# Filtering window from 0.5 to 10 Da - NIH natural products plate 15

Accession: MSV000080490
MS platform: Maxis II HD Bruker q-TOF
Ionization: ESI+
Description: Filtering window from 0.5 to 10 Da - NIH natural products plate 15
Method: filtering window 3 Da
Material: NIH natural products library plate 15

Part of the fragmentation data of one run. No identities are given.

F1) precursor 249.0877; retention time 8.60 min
BEGIN PEAKS
- 99.042 (3)
- 151.075 (6)
- 170.912 (3)
- 188.928 (7)
- 191.071 (16)
- 192.046 (5)
- 195.027 (4)
- 197.022 (3)
- 207.038 (100)
- 207.069 (6)
- 208.047 (7)
- 208.954 (3)
- 217.061 (34)
- 218.039 (5)
- 226.068 (28)
- 227.070 (3)
- 233.152 (3)
- 237.062 (7)
END PEAKS

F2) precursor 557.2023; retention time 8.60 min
BEGIN PEAKS
- 104.105 (11)
- 121.064 (11)
- 131.070 (16)
- 135.115 (12)
- 193.122 (12)
- 199.129 (12)
- 200.084 (13)
- 201.070 (21)
- 201.165 (14)
- 213.126 (10)
- 227.128 (12)
- 251.172 (10)
- 291.196 (12)
- 313.117 (10)
- 319.090 (10)
- 330.146 (12)
- 349.258 (10)
- 350.243 (19)
- 353.058 (12)
- 357.310 (16)
- 359.149 (34)
- 378.121 (100)
- 381.132 (23)
- 382.171 (10)
- 396.119 (13)
- 401.036 (14)
- 459.133 (27)
- 478.074 (20)
- 479.248 (19)
- 497.098 (10)
- 518.772 (18)
- 538.174 (12)
- 538.285 (10)
- 538.341 (10)
- 547.274 (14)
- 555.274 (10)
END PEAKS

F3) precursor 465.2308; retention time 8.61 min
BEGIN PEAKS
- 127.075 (48)
- 136.039 (100)
- 137.042 (6)
- 154.049 (4)
- 219.076 (52)
- 220.080 (7)
- 229.144 (13)
- 237.088 (15)
END PEAKS

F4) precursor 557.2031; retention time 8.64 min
BEGIN PEAKS
- 105.044 (5)
- 127.076 (9)
- 145.025 (7)
- 148.120 (7)
- 149.056 (6)
- 164.082 (12)
- 167.108 (6)
- 175.130 (6)
- 191.077 (14)
- 195.069 (15)
- 199.070 (7)
- 253.091 (5)
- 269.039 (6)
- 274.091 (5)
- 327.126 (5)
- 330.145 (26)
- 341.140 (5)
- 359.148 (8)
- 378.119 (100)
- 379.068 (6)
- 379.121 (12)
- 381.125 (23)
- 382.164 (9)
- 387.121 (74)
- 387.239 (6)
- 388.120 (11)
- 396.126 (16)
- 401.078 (13)
- 401.233 (8)
- 401.314 (6)
- 403.236 (6)
- 419.104 (10)
- 451.064 (6)
- 461.142 (22)
- 479.155 (34)
- 497.152 (6)
END PEAKS

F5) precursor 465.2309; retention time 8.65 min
BEGIN PEAKS
- 127.075 (39)
- 136.040 (100)
- 137.041 (7)
- 154.051 (4)
- 219.076 (50)
- 220.080 (10)
- 229.143 (7)
- 237.086 (12)
END PEAKS

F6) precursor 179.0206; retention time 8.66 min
BEGIN PEAKS
- 101.003 (100)
- 102.003 (4)
- 119.002 (3)
- 119.048 (6)
- 134.956 (4)
- 163.041 (4)
END PEAKS

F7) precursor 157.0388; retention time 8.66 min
BEGIN PEAKS
- 79.022 (100)
- 80.021 (4)
- 102.091 (7)
- 107.001 (5)
- 116.005 (13)
- 125.011 (10)
- 146.009 (8)
END PEAKS

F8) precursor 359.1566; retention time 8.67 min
BEGIN PEAKS
- 191.071 (34)
- 192.074 (4)
- 195.066 (100)
- 196.070 (11)
END PEAKS

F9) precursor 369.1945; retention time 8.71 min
BEGIN PEAKS
- 121.065 (3)
- 169.012 (10)
- 191.181 (4)
- 201.171 (3)
- 209.190 (44)
- 210.192 (4)
- 237.184 (49)
- 238.186 (4)
- 247.168 (11)
- 251.169 (4)
- 255.196 (100)
- 256.195 (5)
- 265.179 (19)
- 275.164 (5)
- 279.194 (33)
- 280.200 (5)
- 283.190 (33)
- 291.120 (3)
- 292.959 (4)
- 293.175 (18)
- 307.185 (11)
- 311.185 (16)
- 312.188 (4)
- 323.184 (26)
- 324.182 (5)
- 329.185 (3)
- 351.177 (64)
- 352.178 (12)
END PEAKS

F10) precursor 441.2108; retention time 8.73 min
BEGIN PEAKS
- 121.101 (8)
- 147.118 (4)
- 151.116 (4)
- 163.043 (3)
- 165.017 (41)
- 166.022 (5)
- 183.030 (7)
- 199.016 (78)
- 201.014 (10)
- 213.030 (7)
- 225.184 (3)
- 228.063 (7)
- 239.046 (21)
- 287.127 (6)
- 301.070 (100)
- 302.077 (17)
- 305.140 (4)
- 319.108 (13)
- 320.116 (3)
- 341.101 (4)
- 342.100 (3)
- 362.173 (5)
- 363.182 (3)
- 387.178 (8)
- 405.178 (4)
- 423.179 (6)
END PEAKS

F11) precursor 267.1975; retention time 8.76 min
BEGIN PEAKS
- 78.017 (47)
- 81.072 (56)
- 98.105 (47)
- 99.048 (48)
- 101.074 (55)
- 111.044 (35)
- 114.055 (36)
- 116.982 (34)
- 121.099 (42)
- 133.103 (63)
- 137.062 (62)
- 143.000 (35)
- 149.056 (41)
- 151.148 (36)
- 155.103 (39)
- 163.942 (38)
- 176.106 (59)
- 179.105 (72)
- 190.040 (37)
- 191.124 (35)
- 193.124 (36)
- 204.100 (42)
- 208.133 (100)
- 213.123 (40)
- 218.129 (35)
- 221.075 (37)
- 227.113 (43)
- 236.120 (65)
- 241.188 (49)
- 243.106 (43)
- 244.988 (49)
- 247.059 (45)
- 249.247 (53)
- 252.149 (36)
- 255.059 (77)
- 265.034 (44)
END PEAKS

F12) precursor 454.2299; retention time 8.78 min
BEGIN PEAKS
- 73.065 (11)
- 336.124 (4)
- 340.118 (12)
- 340.156 (6)
- 364.153 (100)
- 365.159 (18)
- 366.134 (3)
- 380.186 (6)
- 382.164 (37)
- 383.168 (8)
- 393.158 (4)
- 394.166 (10)
- 395.168 (3)
- 396.178 (24)
- 404.183 (17)
- 405.190 (5)
- 406.199 (3)
- 436.212 (63)
- 437.216 (11)
END PEAKS

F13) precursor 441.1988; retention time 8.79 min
BEGIN PEAKS
- 165.018 (29)
- 183.027 (4)
- 199.019 (8)
- 301.071 (100)
- 302.074 (14)
- 423.179 (3)
END PEAKS

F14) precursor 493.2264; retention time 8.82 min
BEGIN PEAKS
- 127.075 (59)
- 136.039 (36)
- 164.035 (100)
- 165.038 (8)
- 219.077 (31)
- 220.080 (4)
- 229.144 (15)
- 247.072 (41)
- 248.069 (7)
- 265.082 (15)
END PEAKS

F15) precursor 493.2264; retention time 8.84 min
BEGIN PEAKS
- 127.075 (49)
- 128.077 (3)
- 136.040 (33)
- 164.035 (100)
- 165.038 (7)
- 219.077 (29)
- 220.079 (4)
- 229.144 (12)
- 247.072 (38)
- 248.073 (5)
- 265.082 (16)
END PEAKS

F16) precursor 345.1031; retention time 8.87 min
BEGIN PEAKS
- 315.050 (14)
- 330.073 (100)
- 331.078 (15)
END PEAKS

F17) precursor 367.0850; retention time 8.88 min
BEGIN PEAKS
- 79.023 (4)
- 101.001 (4)
- 127.032 (3)
- 127.082 (6)
- 136.039 (3)
- 136.970 (3)
- 149.933 (3)
- 152.946 (10)
- 165.100 (3)
- 177.050 (5)
- 177.082 (4)
- 177.159 (5)
- 203.184 (4)
- 215.145 (3)
- 217.030 (3)
- 224.136 (4)
- 240.078 (3)
- 241.077 (3)
- 246.996 (4)
- 247.080 (4)
- 248.976 (7)
- 251.746 (3)
- 260.950 (3)
- 281.315 (4)
- 287.184 (4)
- 289.185 (3)
- 290.136 (4)
- 308.090 (3)
- 311.221 (4)
- 325.001 (3)
- 325.127 (3)
- 337.030 (3)
- 348.128 (9)
- 352.047 (12)
- 361.073 (4)
- 367.080 (100)
END PEAKS

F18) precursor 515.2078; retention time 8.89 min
BEGIN PEAKS
- 95.082 (11)
- 124.034 (18)
- 127.073 (14)
- 136.041 (5)
- 138.089 (5)
- 147.118 (5)
- 149.061 (12)
- 151.016 (5)
- 173.073 (10)
- 186.016 (87)
- 187.017 (14)
- 195.066 (5)
- 204.088 (5)
- 229.139 (5)
- 237.110 (7)
- 241.074 (5)
- 246.147 (5)
- 251.124 (17)
- 259.076 (6)
- 287.066 (26)
- 335.156 (5)
- 336.267 (5)
- 342.294 (11)
- 345.100 (7)
- 352.173 (100)
- 353.179 (24)
- 357.156 (5)
- 389.207 (6)
- 402.079 (5)
- 427.201 (4)
- 437.219 (6)
- 455.016 (5)
- 476.174 (5)
- 479.266 (6)
- 483.191 (11)
- 515.203 (68)
END PEAKS

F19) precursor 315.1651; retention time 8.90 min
BEGIN PEAKS
- 149.057 (6)
- 201.052 (4)
- 209.153 (3)
- 223.075 (6)
- 239.165 (5)
- 241.087 (74)
- 242.087 (13)
- 255.102 (60)
- 256.108 (10)
- 257.116 (12)
- 259.097 (5)
- 297.148 (100)
- 298.151 (23)
END PEAKS

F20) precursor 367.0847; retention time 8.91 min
BEGIN PEAKS
- 56.008 (24)
- 64.980 (50)
- 79.026 (38)
- 101.003 (44)
- 113.062 (28)
- 126.095 (26)
- 158.962 (26)
- 167.006 (35)
- 185.118 (32)
- 190.158 (29)
- 193.147 (40)
- 207.107 (27)
- 220.171 (25)
- 247.001 (77)
- 247.090 (29)
- 260.093 (32)
- 262.136 (25)
- 264.042 (24)
- 268.179 (29)
- 271.029 (29)
- 271.055 (48)
- 271.077 (37)
- 277.041 (30)
- 282.073 (25)
- 283.048 (32)
- 283.176 (26)
- 288.084 (25)
- 288.932 (34)
- 289.089 (100)
- 291.247 (24)
- 345.102 (43)
- 347.096 (25)
- 348.124 (79)
- 349.128 (44)
- 350.202 (32)
- 352.049 (37)
END PEAKS

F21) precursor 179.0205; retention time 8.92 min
BEGIN PEAKS
- 91.055 (5)
- 101.003 (100)
- 119.049 (11)
END PEAKS

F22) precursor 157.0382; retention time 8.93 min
BEGIN PEAKS
- 79.022 (100)
- 106.997 (8)
- 116.004 (15)
- 116.977 (3)
- 125.011 (15)
- 146.007 (10)
END PEAKS

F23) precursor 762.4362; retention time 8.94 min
BEGIN PEAKS
- 95.085 (7)
- 112.075 (5)
- 114.092 (8)
- 116.071 (12)
- 123.116 (4)
- 135.119 (5)
- 141.021 (6)
- 159.030 (7)
- 173.044 (12)
- 177.163 (5)
- 203.176 (5)
- 268.226 (5)
- 301.290 (25)
- 302.296 (5)
- 318.316 (18)
- 319.305 (8)
- 336.327 (23)
- 337.301 (4)
- 360.326 (50)
- 361.325 (6)
- 378.335 (100)
- 379.339 (14)
- 396.346 (68)
- 397.349 (13)
- 414.359 (7)
- 536.368 (5)
- 554.364 (12)
- 555.367 (4)
- 568.394 (7)
- 572.381 (6)
- 586.389 (5)
- 726.398 (25)
- 727.411 (8)
- 744.417 (55)
- 745.415 (19)
- 762.426 (13)
END PEAKS

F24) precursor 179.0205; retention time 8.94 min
BEGIN PEAKS
- 91.057 (7)
- 101.003 (100)
- 102.006 (5)
- 119.048 (12)
END PEAKS

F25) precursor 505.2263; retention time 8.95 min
BEGIN PEAKS
- 109.065 (4)
- 127.075 (100)
- 136.040 (49)
- 160.038 (10)
- 164.035 (41)
- 178.051 (92)
- 219.078 (30)
- 229.144 (10)
- 241.145 (18)
- 243.073 (5)
- 247.071 (29)
- 261.087 (39)
- 265.082 (4)
- 279.100 (12)
END PEAKS

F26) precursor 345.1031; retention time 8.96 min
BEGIN PEAKS
- 315.053 (1)
- 330.075 (15)
- 330.122 (1)
- 331.075 (2)
- 345.098 (100)
END PEAKS

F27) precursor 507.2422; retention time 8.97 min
BEGIN PEAKS
- 127.076 (54)
- 128.078 (4)
- 136.039 (32)
- 137.042 (3)
- 160.040 (7)
- 178.050 (100)
- 179.053 (10)
- 219.076 (19)
- 229.144 (14)
- 243.077 (7)
- 261.087 (49)
- 262.088 (5)
- 279.098 (10)
END PEAKS

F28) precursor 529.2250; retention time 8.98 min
BEGIN PEAKS
- 124.037 (16)
- 127.076 (6)
- 186.023 (5)
- 200.031 (100)
- 201.032 (12)
- 251.125 (23)
- 301.080 (25)
- 352.173 (87)
- 353.174 (12)
- 391.226 (3)
END PEAKS

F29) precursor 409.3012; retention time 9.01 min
BEGIN PEAKS
- 95.050 (6)
- 99.998 (3)
- 121.067 (5)
- 127.075 (5)
- 179.107 (100)
- 180.112 (11)
- 197.124 (6)
- 281.087 (4)
- 297.152 (9)
- 330.138 (4)
- 361.267 (3)
- 367.080 (26)
- 391.286 (12)
END PEAKS

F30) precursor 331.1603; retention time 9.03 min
BEGIN PEAKS
- 149.059 (3)
- 199.036 (4)
- 213.060 (4)
- 223.074 (3)
- 241.086 (44)
- 242.091 (9)
- 255.103 (67)
- 256.107 (12)
- 297.149 (100)
- 298.150 (17)
- 299.126 (21)
- 331.156 (11)
END PEAKS

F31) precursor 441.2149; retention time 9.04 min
BEGIN PEAKS
- 86.096 (3)
- 103.054 (11)
- 131.049 (100)
- 132.053 (6)
- 183.075 (4)
- 185.090 (5)
- 242.116 (10)
- 358.211 (3)
- 366.165 (11)
- 367.169 (3)
- 386.207 (5)
- 441.219 (3)
END PEAKS

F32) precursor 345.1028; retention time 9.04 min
BEGIN PEAKS
- 133.087 (3)
- 302.074 (5)
- 315.047 (5)
- 317.034 (4)
- 330.072 (100)
- 330.148 (5)
- 331.076 (15)
END PEAKS

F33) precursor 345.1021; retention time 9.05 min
BEGIN PEAKS
- 149.154 (4)
- 315.046 (23)
- 316.070 (4)
- 327.252 (6)
- 330.074 (100)
- 331.073 (10)
END PEAKS

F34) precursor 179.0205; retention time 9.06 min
BEGIN PEAKS
- 84.962 (3)
- 101.003 (100)
- 102.004 (3)
- 103.001 (3)
- 119.049 (12)
- 163.038 (4)
END PEAKS

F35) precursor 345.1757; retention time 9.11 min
BEGIN PEAKS
- 203.035 (4)
- 215.071 (24)
- 216.072 (3)
- 217.050 (45)
- 218.054 (4)
- 229.086 (21)
- 230.092 (3)
- 231.065 (23)
- 232.072 (3)
- 235.060 (8)
- 243.101 (4)
- 257.082 (16)
- 271.096 (16)
- 271.125 (4)
- 273.112 (5)
- 289.107 (100)
- 290.111 (15)
- 303.123 (81)
- 304.126 (14)
- 330.074 (7)
END PEAKS

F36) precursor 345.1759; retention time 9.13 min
BEGIN PEAKS
- 215.071 (23)
- 217.049 (41)
- 218.055 (3)
- 229.087 (16)
- 231.066 (23)
- 235.056 (5)
- 245.081 (3)
- 257.081 (17)
- 271.096 (15)
- 272.102 (3)
- 273.114 (6)
- 289.107 (100)
- 290.112 (16)
- 303.123 (86)
- 304.126 (15)
- 330.076 (9)
END PEAKS

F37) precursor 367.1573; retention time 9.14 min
BEGIN PEAKS
- 56.072 (45)
- 69.073 (65)
- 90.978 (59)
- 101.001 (48)
- 123.047 (48)
- 137.135 (45)
- 137.977 (48)
- 149.062 (85)
- 163.040 (42)
- 167.973 (44)
- 169.098 (50)
- 170.954 (99)
- 189.099 (47)
- 201.129 (41)
- 227.016 (55)
- 231.139 (49)
- 246.996 (41)
- 247.087 (58)
- 264.995 (50)
- 270.080 (100)
- 271.065 (51)
- 278.963 (61)
- 280.050 (40)
- 286.918 (55)
- 292.055 (51)
- 292.130 (48)
- 296.139 (42)
- 297.060 (65)
- 300.162 (59)
- 306.131 (93)
- 307.133 (78)
- 315.084 (73)
- 331.187 (70)
- 338.162 (48)
- 345.051 (40)
- 348.125 (100)
END PEAKS

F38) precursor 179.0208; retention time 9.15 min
BEGIN PEAKS
- 84.996 (9)
- 97.992 (5)
- 101.003 (54)
- 102.004 (3)
- 103.007 (14)
- 119.051 (11)
- 121.028 (22)
- 126.024 (8)
- 144.033 (26)
- 149.060 (100)
- 150.065 (14)
- 162.045 (8)
- 163.039 (4)
- 176.065 (4)
END PEAKS

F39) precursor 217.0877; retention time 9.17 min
BEGIN PEAKS
- 79.018 (7)
- 105.036 (7)
- 108.996 (7)
- 111.118 (36)
- 116.007 (15)
- 124.037 (8)
- 129.152 (6)
- 134.975 (11)
- 138.066 (7)
- 147.011 (9)
- 149.058 (69)
- 152.984 (9)
- 153.003 (7)
- 155.002 (7)
- 156.975 (8)
- 157.065 (7)
- 159.120 (7)
- 162.100 (8)
- 163.015 (20)
- 163.040 (7)
- 167.074 (10)
- 173.972 (7)
- 175.114 (12)
- 180.060 (6)
- 181.022 (19)
- 181.118 (7)
- 183.018 (13)
- 184.095 (16)
- 191.086 (8)
- 199.032 (10)
- 199.132 (6)
- 200.129 (7)
- 201.173 (7)
- 204.047 (11)
- 212.994 (8)
- 217.088 (100)
END PEAKS

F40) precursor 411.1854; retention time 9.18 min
BEGIN PEAKS
- 217.083 (100)
- 218.088 (20)
- 235.094 (12)
- 333.202 (24)
- 342.149 (11)
- 343.157 (3)
END PEAKS
